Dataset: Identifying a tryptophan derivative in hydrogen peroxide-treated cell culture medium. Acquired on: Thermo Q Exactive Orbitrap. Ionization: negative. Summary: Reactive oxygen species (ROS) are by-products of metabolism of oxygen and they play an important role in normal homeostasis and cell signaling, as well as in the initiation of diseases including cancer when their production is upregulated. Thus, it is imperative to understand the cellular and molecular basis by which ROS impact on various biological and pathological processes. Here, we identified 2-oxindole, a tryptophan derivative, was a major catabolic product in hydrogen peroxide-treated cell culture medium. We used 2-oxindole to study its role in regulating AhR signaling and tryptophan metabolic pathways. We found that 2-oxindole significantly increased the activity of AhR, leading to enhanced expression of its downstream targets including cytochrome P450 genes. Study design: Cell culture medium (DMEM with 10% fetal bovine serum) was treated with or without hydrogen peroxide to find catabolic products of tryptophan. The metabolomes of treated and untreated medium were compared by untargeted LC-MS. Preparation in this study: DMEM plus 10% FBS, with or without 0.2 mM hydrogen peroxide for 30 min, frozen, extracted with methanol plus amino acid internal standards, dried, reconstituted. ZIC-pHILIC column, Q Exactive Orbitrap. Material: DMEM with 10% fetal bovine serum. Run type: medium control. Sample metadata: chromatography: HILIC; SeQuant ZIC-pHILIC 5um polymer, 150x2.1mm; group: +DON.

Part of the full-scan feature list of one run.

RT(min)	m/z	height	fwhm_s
14.63	122.035	8.2e4	8
14.63	91.039	7.7e4	9
14.63	131.035	7.7e4	9
14.63	148.051	7.6e4	7
14.63	108.019	6.3e4	7
14.63	82.040	6.0e4	8
14.63	110.035	5.9e4	8
14.63	121.051	5.6e4	8
14.63	134.035	5.3e4	14
14.63	68.013	4.8e4	5
14.63	150.066	4.6e4	12
14.63	149.046	4.4e4	9
14.63	120.056	4.3e4	14
14.63	105.045	4.0e4	11
14.63	124.051	4.0e4	55
14.63	157.051	3.9e4	5
14.63	147.067	3.7e4	14
14.63	456.809	3.6e4	20
14.63	159.066	3.5e4	18
14.63	118.040	3.2e4	11
14.63	90.009	3.1e4	9
14.63	95.024	3.1e4	8
14.63	111.055	3.0e4	43
14.63	187.062	3.0e4	4
14.63	175.062	2.8e4	11
14.63	172.062	2.7e4	11
14.63	177.077	2.6e4	11
14.63	121.040	2.6e4	14
14.63	171.066	2.5e4	22
14.63	160.051	2.4e4	16
14.63	294.887	2.3e4	22
14.66	336.859	1.6e5	20
14.68	176.018	5.9e4	9
14.70	177.022	1.8e5	9
14.70	173.008	1.5e5	8
14.70	98.965	1.2e5	8
14.70	178.025	8.2e4	9
14.70	133.032	7.9e4	9
14.70	129.018	5.2e4	11
14.70	238.891	5.1e4	12
14.70	174.012	4.3e4	11
14.70	296.922	3.4e4	7
14.70	336.869	3.1e4	8
14.70	254.856	2.5e4	11
14.70	218.944	2.5e4	12
14.72	216.919	1.1e5	28
14.72	272.915	8.6e4	10
14.72	187.024	6.4e4	8
14.72	176.932	3.9e4	53
14.72	254.991	3.3e4	12
14.72	192.909	3.0e4	111
14.72	374.899	2.5e4	10
14.72	352.959	2.5e4	7
14.75	96.942	1.1e5	17
14.75	158.934	8.1e4	48
14.77	91.039	6.4e4	7
14.77	272.922	6.3e4	19
14.77	253.914	2.7e4	17
14.77	96.985	2.3e4	22
14.79	216.981	2.2e5	13
14.79	271.925	6.5e4	19
14.79	330.893	4.1e4	19
14.82	348.903	2.4e5	19
14.84	175.024	1.6e5	11
14.84	194.946	4.9e4	65
14.84	238.901	3.7e4	83
14.84	426.881	2.6e4	19
14.84	96.951	2.5e4	46
14.86	133.013	3.4e4	86
14.86	166.998	3.3e4	13
14.91	128.901	2.3e4	126
14.93	234.914	4.0e4	61
14.93	209.009	3.7e4	12
14.96	132.056	1.1e5	26
14.96	145.051	1.1e5	8
14.96	131.035	8.8e4	8
14.96	163.062	7.6e4	26
14.96	133.051	5.5e4	30
14.96	118.951	4.3e4	158
14.96	123.055	3.8e4	53
14.96	159.067	3.5e4	8
14.96	157.051	3.1e4	26
14.96	171.067	2.8e4	21
14.96	175.062	2.8e4	11
15.05	96.942	5.1e4	18
15.05	205.035	3.0e4	33
15.07	252.924	1.0e5	54
15.07	91.039	6.8e4	22
15.07	126.903	2.4e4	121
15.09	94.997	4.6e4	15
15.09	216.928	4.3e4	94
15.09	139.006	3.1e4	99
15.14	216.919	7.0e4	64
15.14	94.996	5.0e4	12
15.14	96.986	2.3e4	29
15.16	107.043	6.3e4	12
15.16	330.902	3.3e4	41
15.16	162.066	2.4e4	29
15.16	138.066	2.3e4	29
15.16	175.062	2.2e4	11
15.23	135.944	2.9e4	85
15.23	336.899	2.7e4	158
15.28	158.943	6.1e4	228
15.30	136.961	3.7e4	187
15.32	191.019	9.2e4	79
15.37	195.033	9.8e4	64
15.37	91.039	7.3e4	29
15.37	196.036	4.0e4	62
15.37	194.029	3.2e4	68
15.39	154.965	1.7e5	14
15.39	94.996	5.0e4	22
15.39	307.071	2.5e4	14
15.42	309.078	9.0e4	14
15.42	161.008	3.6e4	14
15.44	192.023	2.4e4	65
15.46	196.928	3.7e4	74
15.46	193.026	3.3e4	75
15.53	209.050	2.3e4	28
15.58	136.949	5.3e4	186
15.63	94.997	5.0e4	14
15.63	253.040	4.5e4	31
15.63	145.051	3.7e4	11
15.63	257.047	3.4e4	28
15.63	131.035	3.4e4	11
15.63	108.019	2.4e4	11
15.67	134.864	3.3e4	97
15.74	170.996	4.9e4	157
15.74	176.941	3.6e4	243
15.76	152.926	6.2e4	211
15.79	389.044	2.0e5	12
15.79	386.034	1.5e5	12
15.79	579.029	7.8e4	12
15.79	388.041	4.8e4	12
15.79	195.021	4.5e4	12
15.79	582.039	2.7e4	12
15.81	94.996	5.0e4	22
15.83	129.018	4.7e4	12
15.83	93.018	4.7e4	11
15.83	173.008	2.7e4	14
15.86	91.039	7.4e4	17
15.86	203.834	2.3e4	65
15.95	318.848	2.5e4	13
15.97	240.871	1.2e5	11
15.97	238.870	8.4e4	11
15.97	237.871	7.4e4	11
15.97	234.872	6.9e4	11
15.97	242.873	4.6e4	13
15.97	239.871	4.4e4	13
15.97	236.870	4.2e4	11
15.97	162.893	2.7e4	10
15.99	192.919	4.3e4	240
16.02	91.039	8.2e4	6
16.07	208.934	1.3e5	201
16.09	286.912	2.8e4	182
16.13	94.992	1.4e5	97
16.16	210.931	5.1e4	186
16.25	91.039	7.8e4	17
16.25	310.902	4.2e4	216
16.27	93.018	5.1e4	24
16.27	94.996	5.1e4	11
16.34	150.066	2.3e4	42
16.37	174.954	7.3e4	86
16.39	94.997	5.1e4	11
16.41	224.916	2.8e4	233
16.44	145.051	5.7e4	21
16.44	131.035	4.6e4	6
16.44	163.062	4.4e4	22
16.44	122.035	3.9e4	33
16.44	136.051	3.9e4	25
16.44	121.051	2.6e4	33
16.44	108.019	2.4e4	11
16.44	134.035	2.3e4	33
16.44	147.067	2.2e4	33
16.46	91.039	7.4e4	18
16.48	94.963	5.1e4	96
16.60	93.018	5.1e4	25
16.67	216.919	3.0e4	26
16.73	107.035	2.4e5	7
16.73	94.992	1.5e5	32
16.73	83.024	1.2e5	130
16.76	92.024	7.2e4	90
16.76	132.056	6.9e4	8
16.76	163.062	5.2e4	7
16.76	148.051	4.2e4	7
16.76	186.078	2.8e4	6
16.85	93.018	5.4e4	20
16.92	209.009	2.6e5	13
16.92	165.019	1.1e5	49
16.97	94.992	1.7e5	15
16.99	116.929	2.2e4	22
17.06	272.883	7.7e4	80
17.06	216.909	2.2e4	35
17.11	145.051	2.7e4	10
17.11	131.035	2.4e4	8
17.13	131.993	2.9e4	13
17.15	195.905	6.3e4	83
17.18	94.963	4.9e4	33
17.25	216.919	2.8e4	43
17.29	93.018	5.3e4	17
17.32	107.035	1.1e5	8
